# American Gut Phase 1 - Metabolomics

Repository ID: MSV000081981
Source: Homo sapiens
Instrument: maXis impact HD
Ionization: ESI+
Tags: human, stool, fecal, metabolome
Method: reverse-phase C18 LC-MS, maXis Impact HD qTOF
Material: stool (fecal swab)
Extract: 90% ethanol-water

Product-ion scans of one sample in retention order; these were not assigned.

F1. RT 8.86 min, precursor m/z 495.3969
low abundance	85.099 111.112 116.999 133.101 135.116 185.133 190.898 227.194 242.275 253.037 268.179 270.326 285.179 303.239 358.087 433.253 433.339 436.360 451.303 457.344 458.357 479.712 492.549 493.404 493.560
less abundant	267.170 435.363
abundant	98.984

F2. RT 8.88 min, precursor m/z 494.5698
low abundance	85.099 89.058 100.121 116.991 148.120 151.098 181.046 207.209 211.036 242.285 255.233 267.128 267.167 271.320 286.188 319.820 323.285 435.361 436.285 436.362 453.709 457.347 458.339 462.403 469.381 492.535
less abundant	98.984
abundant	494.565

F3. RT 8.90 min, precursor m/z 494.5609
low abundance	116.993 128.075 137.092 140.011 168.860 169.993 187.029 267.174 268.181 270.313 272.318 285.197 346.842 354.236 430.366 433.335 435.279 435.354 436.366 453.360 457.342 466.537 491.307 492.359 492.549 492.724
less abundant	98.983
abundant	494.567

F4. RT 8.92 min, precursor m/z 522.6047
less abundant	98.984 116.996 169.114 227.192 268.171 270.307 283.257 291.821 294.198 307.269 321.317 326.313 333.103 359.166 431.338 479.311 481.370 504.299 507.225 519.420 520.312 520.967
abundant	89.062 520.581

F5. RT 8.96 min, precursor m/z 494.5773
low abundance	85.104 87.045 89.059 116.994 156.011 171.061 190.909 227.203 251.111 255.130 255.179 268.173 270.315 285.181 304.196 311.286 349.189 371.837 401.214 408.182 435.291 436.363 475.344 492.398 492.549
less abundant	267.169 435.363
abundant	98.985

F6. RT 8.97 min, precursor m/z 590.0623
low abundance	81.074 87.043 114.090 157.105 168.153 273.193 282.277 283.265 351.260 355.372 367.356 429.246 449.240 475.179 476.180 530.677 561.389 587.378 588.398
less abundant	115.076 227.193 247.835 255.228 310.309 587.410 588.553
abundant	587.555 590.055

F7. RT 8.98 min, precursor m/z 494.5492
low abundance	116.997 123.112 126.088 229.042 242.291 255.234 267.120 268.174 269.290 270.318 282.273 285.184 311.284 324.018 349.956 382.322 436.297 438.133 457.339 464.701 479.934 480.453 484.262 492.006 492.542
less abundant	267.168 435.362
abundant	98.984

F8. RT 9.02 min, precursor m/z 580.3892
low abundance	81.032 98.982 99.079 117.090 157.123 175.132 185.117 186.120 211.207 227.195 247.830 256.237 280.275 282.283 343.213 389.246 429.286 476.833 478.821 531.349 539.174 561.369 562.532 577.919 578.415 578.865
less abundant	255.231
abundant	580.390

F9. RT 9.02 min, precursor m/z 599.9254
low abundance	98.982 102.062 244.165 255.174 261.158 293.701
less abundant	87.041 89.057 101.053 115.088 124.056 166.099 168.129 183.169 229.134 283.258 301.202 364.765 415.335 436.372 483.312 569.503 597.436 597.530 597.955
abundant	227.198 255.230 599.923

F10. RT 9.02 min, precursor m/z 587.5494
low abundance	95.087 153.099 160.097 169.006 171.133 175.136 186.123 204.161 222.137 227.199 227.929 233.175 253.210 255.241 311.302 337.199 344.906 377.185 471.196 505.346 525.866 558.016 584.475 584.915 585.408 585.479 586.038
abundant	587.553

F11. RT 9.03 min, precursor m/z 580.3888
low abundance	81.030 98.986 117.091 137.106 175.130 227.202 229.203 255.230 282.278 296.265 299.304 310.307 313.266 324.285 334.269 408.268 438.791 467.411 496.337 535.455 577.890 578.888
abundant	580.387

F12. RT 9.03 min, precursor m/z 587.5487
low abundance	103.072 140.143 155.012 185.941 186.124 199.168 215.147 272.164 283.260 371.234 380.741 429.262 430.263 475.176 496.326 501.260 513.291 516.851 531.250 555.382 558.016 582.961 585.406 585.475 585.573 585.889 586.048
abundant	587.553

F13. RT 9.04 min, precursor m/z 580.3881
low abundance	98.984 108.073 133.085 138.057 186.116 199.168 227.199 228.208 255.231 256.228 263.195 265.259 267.183 282.280 283.282 299.305 308.289 310.312 332.219 411.268 429.299 435.350 535.516 539.239 576.383 577.913
abundant	580.386

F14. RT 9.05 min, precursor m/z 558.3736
low abundance	89.058 90.976 117.094 123.093 125.071 145.087 171.108 175.128 191.132 193.096 199.160 203.925 211.210 217.097 257.230 267.260 283.255 329.184 389.085 436.366 455.985 481.480 555.382 556.434
less abundant	227.200 255.232
abundant	124.085 558.376

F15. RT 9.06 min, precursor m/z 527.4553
low abundance	117.061 132.056 148.074 159.072 160.049 161.078 170.061 177.106 178.101 181.049 184.886 190.905 208.917 216.101 228.093 243.159 346.107 347.368 358.001 479.335 499.421 509.407 525.353 525.520 525.862
less abundant	524.603
abundant	160.076 527.462

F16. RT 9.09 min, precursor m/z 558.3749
low abundance	123.086 125.070 125.087 126.066 139.072 168.064 211.206 227.198 231.083 233.179 279.195 283.261 318.298 359.226 392.212 405.067 503.332 515.316 538.385 542.456 542.505 548.979 555.406 555.525 555.904 556.385
less abundant	124.087
abundant	558.373

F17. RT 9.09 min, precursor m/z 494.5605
low abundance	116.992 117.091 237.199 255.235 267.170 285.187 289.153 307.111 328.105 335.809 381.260 395.247 396.707 417.826 435.361 436.362 437.384 453.267 457.339 474.477 476.487 477.509 477.837 491.437 491.693 492.562
less abundant	98.984
abundant	494.568

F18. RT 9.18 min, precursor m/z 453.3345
low abundance	98.982 111.112 116.989 117.089 141.156 147.118 164.114 184.127 184.887 188.042 205.050 228.057 246.231 256.302 283.249 284.815 395.035
abundant	187.038 453.331

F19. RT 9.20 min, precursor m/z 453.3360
low abundance	89.065 147.115 188.044 205.022 205.049 228.271 253.152 267.174 289.131 352.261 393.193 435.358 451.210
abundant	187.036 453.330

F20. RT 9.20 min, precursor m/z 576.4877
low abundance	81.029 97.100 99.037 99.083 140.067 143.078 143.100 149.135 166.129 171.133 200.173 223.162 228.208 258.165 282.278 283.258 323.257 341.321 350.259 377.283 547.017 573.362 574.367 574.446
less abundant	175.138 199.170 576.481
abundant	227.201

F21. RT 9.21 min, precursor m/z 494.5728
low abundance	87.043 91.053 98.925 131.080 133.088 140.010 152.000 155.008 187.035 187.995 235.116 239.109 242.288 267.170 270.326 289.145 294.004 399.226 420.805 435.365 453.293 453.324 454.325 455.337 457.341 492.347
less abundant	98.983
abundant	494.567

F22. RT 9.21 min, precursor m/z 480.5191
low abundance	98.985 116.994 124.937 145.138 148.046 203.083 236.136 256.263 267.174 268.182 273.829 281.045 283.227 299.301 311.140 365.205 426.757 432.360 435.353 465.341 465.389 477.313
less abundant	478.451
abundant	480.517

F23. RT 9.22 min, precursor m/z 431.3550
low abundance	95.083 113.129 116.993 119.085 123.114 137.056 137.133 151.074 165.085 166.112 168.082 205.124 207.203 209.110 215.022 217.120 221.122 253.148 267.169 315.220 336.087 373.292 429.276 429.317 429.375
less abundant	167.070 431.351
abundant	98.983

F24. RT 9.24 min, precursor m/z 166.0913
low abundance	83.061 84.039 125.065 125.092 126.028 135.055 148.077 149.084
abundant	124.086

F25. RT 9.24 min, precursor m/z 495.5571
low abundance	87.044 99.990 116.994 154.016 158.960 175.133 177.103 182.954 187.031 215.145 223.121 242.248 266.895 268.169 353.143 405.181 435.353 436.356 456.016 458.341 458.836 491.671 492.556 493.547
less abundant	267.173 270.315 457.342
abundant	98.982

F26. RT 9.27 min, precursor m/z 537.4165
low abundance	98.982 170.026 198.911 199.913 201.127 211.120 261.170 267.168 274.277 281.300 284.282 294.320 299.304 310.032 356.058 479.324 504.499 517.273 522.493 534.371 534.407 534.566 535.373 535.521 535.571
less abundant	101.072
abundant	282.278 537.413

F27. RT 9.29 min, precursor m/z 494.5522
low abundance	87.027 99.128 116.987 137.129 140.816 142.166 162.880 185.117 198.889 242.239 268.171 270.316 283.172 399.173 408.301 432.045 436.379 437.190 457.320 459.250 489.905 491.063 492.469 492.538 492.880
less abundant	267.171 435.360
abundant	98.983

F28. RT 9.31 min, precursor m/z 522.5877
less abundant	190.898 225.045 229.205 436.361 464.966 507.394 520.400
abundant	84.045 168.886 244.792 270.313 311.125 392.445 479.324 480.324 520.564

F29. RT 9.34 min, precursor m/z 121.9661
low abundance	121.051
less abundant	122.070
abundant	121.965

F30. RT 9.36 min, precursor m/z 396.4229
low abundance	142.117 156.075 161.066 172.171 200.197 211.147 221.221 256.264 257.222 312.965 394.390
abundant	396.419

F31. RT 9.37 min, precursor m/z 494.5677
low abundance	116.995 119.078 171.113 229.228 232.004 240.274 242.291 251.114 267.167 268.161 270.327 355.342 383.429 409.299 421.840 434.947 435.366 435.402 436.362 467.473 471.208 478.497 490.430 490.665 492.508 492.550
less abundant	98.983
abundant	494.566

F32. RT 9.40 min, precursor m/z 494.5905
low abundance	116.992 187.033 198.135 243.300 267.176 269.295 373.241 435.270 435.363 435.401 478.489 488.340 491.119 491.437 491.958 492.297 492.549
less abundant	457.338
abundant	98.984

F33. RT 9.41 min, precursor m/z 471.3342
low abundance	107.082 121.004 221.139 273.086 284.254 305.134 319.305 337.239 371.157 411.322 422.366 427.278 468.463 468.541 469.545
abundant	471.336

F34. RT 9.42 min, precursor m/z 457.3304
abundant	116.107 153.132 239.104 251.161 288.969 301.142 307.245 309.273 368.773 441.320 454.493

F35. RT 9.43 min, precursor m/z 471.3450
less abundant	455.287 469.277
abundant	185.128 240.194 319.161 329.159 468.430 468.503 468.544

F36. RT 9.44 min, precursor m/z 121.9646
low abundance	121.076 122.070 122.089
abundant	121.966

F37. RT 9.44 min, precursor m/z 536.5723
low abundance	87.043 98.983 152.896 154.089 169.035 170.027 174.835 198.900 225.037 243.212 257.262 264.273 267.175 270.317 281.281 282.244 283.288 284.300 403.338 470.284 479.319 516.484 533.332 534.347
less abundant	101.072 282.281 299.304
abundant	536.579

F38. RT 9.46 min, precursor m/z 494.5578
low abundance	87.041 90.976 116.992 118.997 178.119 184.885 217.068 221.140 226.164 242.288 251.047 270.176 270.317 271.322 283.079 311.161 338.210 404.755 429.378 435.298 455.064 458.323 488.752
less abundant	267.171 435.358 457.343 492.520
abundant	98.984

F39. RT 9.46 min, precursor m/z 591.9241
less abundant	83.087 227.174 233.170 236.170 236.922 252.233 255.222 283.263 299.067 309.329 310.307 311.213 311.316 327.326 378.723 381.270 538.856 550.062 557.982 573.407 588.557 588.901 589.346 589.551 590.368
abundant	227.201 589.392 591.927

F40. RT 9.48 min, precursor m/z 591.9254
less abundant	113.104 159.118 183.177 184.893 211.046 229.202 254.051 277.218 280.135 324.212 327.331 377.200 467.526 530.380 533.857 534.337 588.566 588.879 589.377 589.448 590.355
abundant	227.201 255.229 283.262 589.413

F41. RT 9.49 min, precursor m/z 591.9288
less abundant	165.088 195.008 202.091 251.163 251.199 270.193 282.318 288.691 295.269 313.196 357.267 377.210 479.314 485.266 492.046 545.380 587.022 588.395 588.533 588.891 589.337 589.553
abundant	227.197 283.260 310.315 589.390 590.373 591.924

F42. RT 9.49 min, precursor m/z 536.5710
low abundance	95.873 105.069 184.934 185.037 195.037 198.907 200.206 249.160 253.040 256.267 263.251 265.200 283.258 283.286 284.295 310.315 331.247 436.381 459.335 479.318 481.506 533.345 533.391 534.360 534.433
less abundant	101.073 282.279
abundant	536.577

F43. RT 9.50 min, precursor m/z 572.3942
low abundance	83.085 117.090 123.118 131.031 134.066 140.057 150.117 153.092 155.147 162.996 168.077 227.076 281.292 284.295 286.274 320.850 329.157 445.235 480.338 555.278 561.844 567.740 569.312 569.388 570.338 570.422 570.558
abundant	572.389

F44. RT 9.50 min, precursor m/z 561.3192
low abundance	107.964 125.084 258.144 264.285 283.244 285.291 305.328 338.173 460.202 470.303 537.869 544.506 544.537 558.353 558.394 559.333 559.460 559.556 559.600
less abundant	98.983 126.066 282.280 310.314 515.320 559.515
abundant	124.087 559.386 561.324

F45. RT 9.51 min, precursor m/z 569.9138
less abundant	87.042 114.099 132.108 177.111 202.179 227.164 227.204 242.278 255.233 256.097 270.249 275.148 280.290 282.250 309.328 311.290 316.299 327.340 328.342 333.161 419.317 423.423 521.316 525.410
abundant	282.281 283.263 310.313 566.567

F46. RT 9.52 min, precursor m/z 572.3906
low abundance	109.103 117.087 133.085 134.068 137.106 149.138 255.209 257.076 282.281 283.258 312.298 365.191 368.746 402.154 462.770 466.201 470.317 480.307 561.407 569.315 569.913 570.325 570.409 570.563
abundant	572.391

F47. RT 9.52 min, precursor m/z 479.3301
low abundance	87.043 98.885 116.995 124.941 140.961 172.171 256.266 257.266 268.173 270.289 270.308 327.333 354.270 363.157 393.205 395.165 411.247 421.209 433.235 435.345 435.364 436.356 476.391
less abundant	228.234 267.173 311.137 312.141
abundant	98.983

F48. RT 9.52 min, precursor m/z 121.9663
low abundance	121.072 121.941 122.070
less abundant	122.094
abundant	121.966

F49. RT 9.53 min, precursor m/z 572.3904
low abundance	87.046 101.094 134.069 161.133 183.175 185.132 195.048 199.090 209.083 227.208 228.209 239.206 277.210 300.282 311.136 327.248 335.306 342.201 435.360 539.297 569.305 569.909 570.383 570.481 570.544 570.855
less abundant	570.418
abundant	572.390

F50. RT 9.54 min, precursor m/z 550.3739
low abundance	90.977 128.105 221.226 227.197 228.200 247.133 270.242 285.258 291.181 311.153 312.255 326.309 341.187 413.245 459.371 460.107 464.517 480.329 497.287 507.022 515.393 532.517 547.366 547.559 548.412 548.619
less abundant	479.316
abundant	550.376

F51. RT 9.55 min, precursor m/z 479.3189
low abundance	85.102 116.991 124.937 132.148 136.120 142.947 203.123 223.207 229.108 267.173 268.179 269.175 283.172 284.290 311.136 312.132 431.340 435.355 436.363 459.490 465.375 476.419 477.325 477.428 477.487
abundant	98.984 479.322
